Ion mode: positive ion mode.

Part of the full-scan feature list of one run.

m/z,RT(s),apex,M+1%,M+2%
403.243,540,4.9e3,-,-
167.990,540,4.8e3,-,-
338.340,541,8.7e3,-,-
537.341,541,7.9e3,-,-
165.113,541,5.8e3,-,-
177.113,541,3.7e3,-,-
139.100,541,3.6e3,-,-
220.023,542,6.0e3,16,-
786.598,542,3.9e3,-,-
190.957,542,3.8e3,-,-
149.931,543,2.5e4,-,-
229.139,543,9.0e3,-,-
455.313,543,4.5e3,34,-
147.931,545,2.5e4,-,-
220.026,548,6.1e3,-,-
229.139,548,7.8e3,-,-
102.091,548,4.3e3,-,-
248.055,549,3.7e3,-,-
139.097,549,3.7e3,-,-
217.107,549,1.3e4,-,-
220.023,551,5.6e3,-,-
220.026,552,6.1e3,-,-
488.352,553,5.4e3,-,-
488.361,555,5.3e3,-,-
217.104,555,1.2e4,-,-
229.139,555,8.3e3,-,-
786.592,555,3.7e3,-,-
188.958,556,4.2e3,-,-
236.073,556,4.4e3,-,-
220.026,558,5.7e3,-,-
248.055,558,3.6e3,-,-
261.130,559,1.1e4,-,-
405.260,560,1.1e4,-,-
488.363,560,5.0e3,-,-
139.101,560,3.7e3,-,-
236.073,562,4.9e3,-,-
786.595,563,4.4e3,-,-
581.362,563,5.5e3,-,-
405.256,566,1.1e4,-,-
429.368,566,9.7e3,35,-
